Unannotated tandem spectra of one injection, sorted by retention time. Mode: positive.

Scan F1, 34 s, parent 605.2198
130.050	48
136.076	186
137.079	21
165.054	266
166.058	32
182.081	752
183.084	75
202.087	28
248.092	87
294.096	122
295.101	21
311.124	999
312.126	175
313.129	33

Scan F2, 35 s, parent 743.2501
130.051	25
136.076	85
165.055	175
182.081	553
183.086	61
248.092	50
294.096	86
311.124	999
312.127	169
313.130	28

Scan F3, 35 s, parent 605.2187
130.050	37
136.076	189
165.054	293
166.059	37
182.081	700
183.084	84
202.088	28
248.091	69
294.097	111
311.124	999
312.126	147

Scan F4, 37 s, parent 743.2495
130.050	24
136.076	111
165.055	160
182.082	547
183.085	69
248.092	39
294.099	75
311.124	999
312.127	140
313.130	23

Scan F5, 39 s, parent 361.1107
113.056	32
140.068	31
257.101	29
275.109	198
299.109	32
317.121	998
318.125	91
319.120	39
361.112	999

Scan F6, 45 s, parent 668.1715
115.037	57
133.049	39
219.018	34
233.059	27
237.025	49
303.040	31
351.056	101
357.046	46
361.109	31
471.077	106
472.080	31
489.092	47
539.998	44
609.111	76
622.029	999
623.032	120
624.029	30
633.139	27

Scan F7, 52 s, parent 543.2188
146.060	72
159.092	34
188.070	999
189.074	120
205.097	254
206.100	37

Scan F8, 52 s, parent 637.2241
144.081	23
146.059	72
159.092	27
188.071	999
189.074	127
205.097	376
206.100	31

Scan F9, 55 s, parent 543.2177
144.081	25
146.060	89
159.092	24
188.071	999
189.073	113
205.098	253
206.100	36
337.107	31

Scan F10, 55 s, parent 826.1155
188.071	256
189.074	31
205.097	156
206.100	21
622.029	999
623.032	153
624.036	21

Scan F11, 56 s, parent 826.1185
188.070	255
189.073	39
205.097	152
206.100	22
622.028	999
623.030	162
624.030	22

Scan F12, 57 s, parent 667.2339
146.063	63
159.092	37
188.071	999
189.075	112
205.097	361
206.098	56
277.022	33
446.081	22
463.105	74
540.012	21
622.027	318
623.035	63

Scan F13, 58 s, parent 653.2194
146.061	76
159.091	24
188.071	999
189.074	114
205.097	424
206.096	36
279.066	45
447.134	63

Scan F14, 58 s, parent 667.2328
146.065	43
159.090	27
188.071	999
189.075	145
205.097	272
206.097	48
277.026	49
333.040	21
446.080	22
463.107	120
464.104	20
540.004	39
621.928	21
622.027	546
623.030	110

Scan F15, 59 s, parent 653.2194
144.081	23
146.061	67
159.092	35
188.070	999
189.074	109
205.097	365
206.101	41
447.133	39

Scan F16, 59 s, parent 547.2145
144.082	31
146.062	148
159.091	36
188.071	999
189.074	180
205.098	288
206.102	49
365.218	25
367.235	46
371.013	31
545.288	28

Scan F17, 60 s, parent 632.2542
146.062	90
188.070	999
189.073	121
205.097	391
206.102	61
243.039	54
279.065	91
447.135	415
448.121	81
449.144	43

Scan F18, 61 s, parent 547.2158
132.082	29
144.082	37
146.062	83
188.071	999
189.074	151
205.097	258
206.102	39
337.108	22
345.128	28
365.218	36
367.231	42
371.010	35

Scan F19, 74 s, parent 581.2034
210.054	60
269.123	65
419.153	213
420.167	57
581.205	999

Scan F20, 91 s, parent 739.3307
120.082	110
130.048	20
166.087	603
167.088	55
232.095	55
278.104	56
295.128	999
296.132	203

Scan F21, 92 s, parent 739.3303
120.082	118
149.061	23
166.086	625
167.091	67
232.097	39
278.103	88
279.106	22
295.128	999
296.133	180
297.139	22

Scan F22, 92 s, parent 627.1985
120.078	29
166.085	64
222.043	36
240.053	100
295.126	66
296.136	35
307.097	36
333.074	164
334.071	46
351.086	999
352.090	132
369.099	144
370.100	50
498.155	55
542.004	33
624.037	339
625.036	38
627.203	95

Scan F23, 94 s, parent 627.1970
166.087	80
222.044	77
240.056	92
295.127	68
296.130	63
305.077	41
333.077	126
351.087	999
352.090	170
353.093	35
369.097	162
370.101	37
462.115	37
498.158	99
542.015	39
624.035	256
625.032	36
627.202	118

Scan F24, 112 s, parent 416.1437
85.029	93
103.040	312
127.041	702
145.048	322
191.025	134
196.067	299
205.069	205
219.018	109
227.068	107
275.111	400
309.083	417
329.088	88
357.152	999
358.154	88
359.131	507
401.141	180

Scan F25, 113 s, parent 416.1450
103.041	183
127.037	420
145.052	241
196.069	130
205.074	96
227.066	84
275.110	404
291.076	84
309.085	335
317.123	106
329.086	96
351.099	110
357.153	999
358.141	80
359.128	351
401.144	92

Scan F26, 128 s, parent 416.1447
127.043	721
145.050	519
309.086	330
357.153	999
358.161	254
359.132	375
414.172	212

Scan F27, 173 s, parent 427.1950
247.131	75
407.051	51
427.197	999

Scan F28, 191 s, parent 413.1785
127.039	124
203.053	870
204.056	143
233.117	350
267.093	48
285.102	166
327.111	46
411.163	416
413.176	999

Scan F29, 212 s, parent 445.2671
112.086	43
115.091	49
116.073	96
158.090	232
175.118	240
184.069	43
198.118	93
217.133	59
383.258	70
392.215	47
410.224	45
427.242	49
445.265	999

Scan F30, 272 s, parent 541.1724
147.120	45
288.077	88
291.056	73
347.101	37
379.120	171
541.174	999

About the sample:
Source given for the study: food metagenome
Instrument: maXis
Study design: Global FoodOmics survey of thousands of food and beverage samples, ethanol-extracted and profiled by untargeted LC-MS/MS. It includes a cider fermentation time series of apple juice and skin sampled over fermentation days across orchards and apple varieties.
Material: food
Method: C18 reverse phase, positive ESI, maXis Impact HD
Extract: ethanol-water
Study: GFOP - Food - Plate1-26;28
Keywords: Food, Global FoodOmics, GFOP, Beverage
Repository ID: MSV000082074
